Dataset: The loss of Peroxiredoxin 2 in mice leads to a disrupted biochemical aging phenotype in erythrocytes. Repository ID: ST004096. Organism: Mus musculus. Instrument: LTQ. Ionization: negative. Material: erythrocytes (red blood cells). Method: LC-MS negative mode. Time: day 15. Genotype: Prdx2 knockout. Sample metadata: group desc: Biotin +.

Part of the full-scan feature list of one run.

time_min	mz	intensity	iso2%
5.29	378.1	7.7e3	-
5.29	825.1	7.5e3	-
5.29	870.5	6.4e3	-
5.29	139.2	5.9e3	-
5.29	724.3	5.1e3	-
5.29	610.4	4.6e3	-
5.29	700.5	3.4e3	-
5.29	538.8	3.0e3	-
5.29	685.2	2.4e3	-
5.30	448.4	9.9e3	-
5.30	440.4	9.3e3	-
5.30	149.3	8.4e3	-
5.30	232.2	4.7e3	-
5.30	525.3	4.5e3	-
5.30	609.4	4.4e3	-
5.30	798.6	4.0e3	-
5.30	389.3	3.9e3	-
5.30	524.4	3.3e3	-
5.30	194.5	3.0e3	-
5.30	577.3	2.9e3	-
5.30	823.4	2.4e3	-
5.31	508.5	8.8e3	-
5.31	401.2	8.8e3	-
5.31	335.3	6.0e3	-
5.31	734.3	2.5e3	-
5.31	772.2	2.2e3	-
5.32	413.2	1.2e4	-
5.32	341.3	1.1e4	-
5.32	223.4	4.6e3	-
5.32	821.2	3.7e3	-
5.32	770.4	3.0e3	-
5.32	233.1	9.7e3	-
5.32	488.5	9.6e3	-
5.32	309.2	9.4e3	-
5.32	266.3	9.0e3	-
5.32	455.3	8.5e3	-
5.32	388.1	7.8e3	-
5.32	474.3	5.4e3	-
5.32	379.1	5.4e3	-
5.32	268.4	5.2e3	-
5.32	463.3	4.1e3	-
5.32	583.3	3.1e3	-
5.32	130.2	3.0e3	-
5.33	517.3	1.0e4	-
5.33	480.4	3.5e3	-
5.33	423.3	1.2e4	-
5.33	489.4	8.2e3	-
5.33	856.4	7.1e3	-
5.33	160.2	6.3e3	-
5.33	238.1	5.2e3	-
5.33	550.8	4.8e3	-
5.33	901.2	4.4e3	-
5.33	822.3	3.4e3	-
5.33	202.3	2.5e3	-
5.33	932.1	1.9e3	-
5.34	392.7	1.2e4	-
5.34	352.2	1.2e4	-
5.34	532.2	1.0e4	-
5.34	554.5	7.6e3	-
5.34	674.3	7.4e3	-
5.34	126.2	7.1e3	-
5.34	414.4	6.8e3	-
5.34	120.2	6.7e3	-
5.34	465.6	5.9e3	-
5.34	370.3	5.7e3	-
5.34	779.3	5.6e3	-
5.34	188.3	5.4e3	-
5.34	342.1	5.3e3	-
5.34	536.4	5.1e3	-
5.34	806.4	4.1e3	-
5.34	579.3	3.8e3	-
5.34	722.5	3.7e3	-
5.35	668.4	1.1e4	-
5.35	572.4	1.1e4	-
5.35	847.3	7.8e3	-
5.35	356.2	7.1e3	-
5.35	531.3	7.1e3	-
5.35	575.4	6.9e3	-
5.35	555.5	6.7e3	-
5.35	847.9	6.4e3	-
5.35	598.2	5.7e3	-
5.35	534.3	5.5e3	-
5.35	580.0	4.7e3	-
5.35	178.3	3.5e3	-
5.35	783.5	3.1e3	-
5.35	494.2	3.0e3	-
5.35	828.1	2.8e3	-
5.35	736.6	2.6e3	-
5.35	480.1	1.0e4	-
5.35	791.5	1.0e4	-
5.35	219.4	8.4e3	-
5.35	463.7	8.2e3	-
5.35	878.5	5.3e3	-
5.35	538.4	5.3e3	-
5.35	552.2	5.3e3	-
5.35	529.3	5.2e3	-
5.35	601.4	5.0e3	-
5.35	631.3	4.6e3	-
5.35	523.0	4.2e3	-
5.35	742.3	3.1e3	-
5.36	427.2	1.1e4	-
5.36	373.5	1.0e4	-
5.36	248.5	1.0e4	-
5.36	654.3	9.2e3	-
5.36	518.2	8.2e3	-
5.36	452.3	8.2e3	-
5.36	660.4	7.8e3	-
5.36	687.2	7.0e3	-
5.36	491.4	7.0e3	-
5.36	322.5	6.7e3	-
5.36	442.2	6.3e3	-
5.36	290.3	5.7e3	-
5.36	274.2	5.5e3	-
5.36	618.4	5.3e3	-
5.36	503.4	5.0e3	-
5.36	246.3	4.2e3	-
5.36	767.5	4.0e3	-
5.36	787.3	3.6e3	-
5.36	855.5	9.0e3	-
5.36	464.6	7.9e3	-
5.36	247.3	6.2e3	-
5.36	170.3	5.5e3	-
5.36	118.2	4.5e3	-
5.37	413.5	8.7e3	-
5.37	392.3	8.4e3	-
5.37	361.3	7.4e3	-
5.37	478.5	5.9e3	-
5.37	390.3	5.3e3	-
5.37	566.2	3.0e3	-
5.37	721.8	2.8e3	-
5.38	437.3	9.9e3	-
5.38	416.3	7.6e3	-
5.38	438.5	7.4e3	-
5.38	519.2	6.5e3	-
5.38	206.3	5.6e3	-
5.38	428.4	4.5e3	-
5.38	380.3	3.7e3	-
5.38	537.2	2.4e3	-
5.38	486.2	2.3e3	-
5.38	323.3	1.0e4	-
5.38	554.2	5.6e3	-
5.38	690.0	5.5e3	-
5.38	223.2	5.3e3	-
5.38	675.3	4.5e3	-
5.38	699.2	3.5e3	-
5.39	419.0	1.2e4	-
5.39	528.4	9.8e3	-
5.39	407.5	8.1e3	-
5.39	474.8	6.0e3	-
5.39	590.2	3.9e3	-
5.39	192.4	3.5e3	-
5.40	389.0	1.0e4	-
5.40	527.3	9.5e3	-
5.40	520.2	7.5e3	-
5.40	619.5	6.1e3	-
5.40	521.2	5.5e3	-
5.40	193.1	4.9e3	-
5.40	434.5	4.2e3	-
5.40	740.4	4.1e3	-
5.40	671.5	3.1e3	-
5.40	400.2	1.2e4	-
5.40	355.5	1.0e4	-
5.40	399.4	8.9e3	-
5.40	427.4	7.5e3	-
5.40	376.4	6.3e3	-
5.40	684.4	5.1e3	-
5.40	710.1	3.2e3	-
5.40	541.2	3.0e3	-
5.41	365.4	1.2e4	-
5.41	694.2	9.2e3	-
5.41	144.2	9.1e3	-
5.41	307.3	8.9e3	-
5.41	496.3	7.7e3	-
5.41	451.4	7.4e3	-
5.41	411.3	7.0e3	-
5.41	479.4	6.0e3	-
5.41	174.3	5.3e3	-
5.41	636.6	4.9e3	-
5.41	550.5	4.8e3	-
5.41	310.4	4.4e3	-
5.41	524.6	4.1e3	-
5.41	597.3	4.0e3	-
5.41	455.2	1.1e4	-
5.41	375.3	8.2e3	-
5.41	420.7	7.6e3	-
5.41	369.2	6.8e3	-
5.41	443.3	5.6e3	-
5.41	676.5	5.3e3	-
5.41	731.6	5.2e3	-
5.41	466.6	4.5e3	-
5.41	196.1	3.6e3	-
5.41	238.2	3.6e3	-
5.42	512.6	7.0e3	-
5.42	652.8	6.0e3	-
5.42	220.3	4.9e3	-
5.42	534.6	4.7e3	-
5.42	630.5	4.6e3	-
5.42	424.2	4.0e3	-
5.42	678.1	3.8e3	-
5.42	276.2	3.6e3	-
5.42	539.2	3.2e3	-
5.42	750.5	3.0e3	-
5.43	401.8	1.2e4	-
5.43	606.6	1.2e4	-
5.43	691.3	1.1e4	-
5.43	432.1	9.6e3	-
5.43	521.5	6.4e3	-
5.43	108.0	5.9e3	-
5.43	720.4	5.3e3	-
5.43	822.7	5.2e3	-
5.43	856.6	5.0e3	-
5.43	677.1	4.7e3	-
5.43	428.1	4.2e3	-
5.43	202.3	2.1e3	-
5.43	398.3	1.1e4	-
5.43	393.5	1.0e4	-
5.43	608.2	9.0e3	-
5.43	472.4	8.6e3	-
5.43	468.5	7.6e3	-
5.43	763.6	7.5e3	-
5.43	670.5	7.3e3	-
5.43	485.3	5.5e3	-
5.43	926.6	4.4e3	-
5.43	262.4	3.1e3	-
5.43	707.3	2.1e3	-
5.44	440.3	1.2e4	-
5.44	441.3	1.2e4	-
5.44	337.3	1.0e4	-
5.44	467.5	7.3e3	-
5.44	835.4	7.2e3	-
5.44	386.4	6.4e3	-
5.44	860.6	5.9e3	-
5.44	360.6	5.6e3	-
5.44	493.3	5.4e3	-
5.44	196.5	5.3e3	-
5.44	792.5	5.3e3	-
5.44	432.4	5.1e3	-
5.44	590.5	4.3e3	-
5.44	511.5	4.0e3	-
5.45	592.4	1.2e4	-
5.45	634.6	8.9e3	-
5.45	354.6	7.8e3	-
5.45	368.3	6.1e3	-
5.45	627.9	4.6e3	-
5.45	591.7	4.5e3	-
5.45	308.5	4.4e3	-
5.45	626.4	4.2e3	-
5.45	682.5	4.2e3	-
5.45	667.8	4.1e3	-
5.45	775.5	3.6e3	-
5.45	633.6	8.5e3	-
5.45	720.9	6.0e3	-
5.45	619.8	5.0e3	-
5.45	194.3	4.8e3	-
5.45	710.4	4.6e3	-
5.46	414.1	9.0e3	-
5.46	465.3	8.1e3	-
5.46	216.3	6.3e3	-
5.46	638.0	5.5e3	-
5.46	618.4	5.5e3	-
5.46	702.5	3.8e3	-
5.47	442.3	1.1e4	-
5.47	664.4	8.0e3	-
5.47	358.4	7.1e3	-
5.47	372.2	5.1e3	-
5.47	576.3	4.6e3	-
5.47	552.6	4.5e3	-
5.47	572.4	1.0e4	-
5.47	374.4	9.8e3	-
5.47	722.4	9.7e3	-
5.47	645.6	9.1e3	-
5.47	573.4	8.8e3	-
5.47	456.2	8.7e3	-
5.47	584.3	8.3e3	-
5.47	721.2	7.5e3	-
5.47	435.2	6.7e3	-
5.47	610.6	5.9e3	-
5.47	537.4	5.5e3	-
5.47	665.9	4.7e3	-
5.48	222.3	1.2e4	-
5.48	158.3	1.2e4	-
5.48	230.3	1.1e4	-
5.48	878.3	9.3e3	-
5.48	310.6	8.1e3	-
5.48	540.8	7.0e3	-
5.48	696.2	6.5e3	-
5.48	711.0	6.4e3	-
5.48	895.6	6.0e3	-
5.48	695.1	6.0e3	-
5.48	879.7	5.1e3	-
5.48	680.4	4.9e3	-
5.48	897.5	3.9e3	-
5.48	566.9	3.7e3	-
5.48	852.5	1.0e4	-
5.48	477.3	1.0e4	-
5.48	601.5	1.0e4	-
5.48	541.5	1.0e4	-
5.48	132.2	8.4e3	-
5.48	355.3	7.7e3	-
5.48	384.5	7.2e3	-
5.48	681.9	5.9e3	-
5.48	574.3	5.7e3	-
5.48	556.4	5.4e3	-
5.48	557.3	5.0e3	-
5.48	639.8	4.6e3	-
5.48	672.3	3.2e3	-
5.49	367.4	1.1e4	-
5.49	538.1	9.7e3	-
5.49	585.1	9.0e3	-
5.49	479.3	8.4e3	-
5.49	855.9	8.3e3	-
5.49	700.3	7.9e3	-
5.49	766.5	7.5e3	-
5.49	675.6	6.9e3	-
5.49	582.3	6.3e3	-
5.49	354.3	6.2e3	-
5.49	660.4	6.2e3	-
5.49	918.4	6.1e3	-
5.49	547.5	6.0e3	-
5.49	349.6	5.6e3	-
5.49	463.1	5.4e3	-
5.49	450.6	5.1e3	-
5.49	570.5	4.8e3	-
5.49	687.4	4.7e3	-
5.49	655.4	4.2e3	-
5.49	558.1	4.0e3	-
5.49	204.2	2.7e3	-
5.50	554.5	1.0e4	-
5.50	424.0	8.0e3	-
5.50	480.1	6.7e3	-
5.50	368.7	6.4e3	-
5.50	468.0	6.3e3	-
5.50	615.3	5.5e3	-
5.50	805.2	5.1e3	-
5.50	904.9	5.0e3	-
5.50	724.6	4.9e3	-
5.50	736.5	3.8e3	-
5.50	776.4	2.8e3	-
5.51	343.2	1.1e4	-
5.51	606.9	9.9e3	-
5.51	461.0	9.2e3	-
5.51	411.5	7.2e3	-
5.51	520.4	6.5e3	-
5.51	724.1	6.1e3	-
5.51	426.3	5.6e3	-
5.51	507.4	5.5e3	-
5.51	688.4	5.3e3	-
5.51	674.6	4.5e3	-
5.51	885.3	4.2e3	-
5.51	614.5	3.9e3	-
5.51	433.3	1.0e4	-
5.51	836.3	9.3e3	-
5.51	428.7	9.3e3	-
5.51	413.1	8.0e3	-
5.51	480.4	6.7e3	-
5.51	462.2	6.0e3	-
5.51	392.1	5.9e3	-
5.51	377.3	5.4e3	-
5.51	291.3	5.2e3	-
5.51	750.4	4.3e3	-
5.51	641.5	4.1e3	-
5.51	611.4	4.1e3	-
5.51	606.2	3.9e3	-
5.51	553.4	3.6e3	-
5.51	596.5	3.5e3	-
5.51	699.6	3.3e3	-
5.51	840.5	2.1e3	-
5.52	399.1	1.2e4	-
5.52	244.3	9.0e3	-
5.52	396.4	8.3e3	-
5.52	422.6	8.3e3	-
5.52	245.3	7.7e3	-
5.52	370.5	6.8e3	-
5.52	692.6	6.0e3	-
5.52	120.2	5.3e3	-
5.52	511.4	4.7e3	-
5.52	490.3	4.6e3	-
5.52	627.4	4.2e3	-
5.52	499.3	3.2e3	-
5.52	633.7	9.5e3	-
5.52	150.2	9.4e3	-
5.52	860.2	8.8e3	-
5.52	696.6	7.9e3	-
5.52	625.0	7.0e3	-
5.52	680.8	6.8e3	-
5.52	366.5	6.4e3	-
5.52	567.6	5.4e3	-
5.52	883.3	5.2e3	-
5.52	652.7	4.6e3	-
5.52	503.0	4.6e3	-
5.52	358.2	4.2e3	-
5.52	455.8	3.7e3	-
5.53	357.6	1.0e4	-
5.53	326.5	9.2e3	-
5.53	847.9	8.8e3	-
5.53	356.3	7.5e3	-
5.53	519.6	7.0e3	-
5.53	495.2	7.0e3	-
5.53	463.5	6.8e3	-
5.53	99.2	5.7e3	-
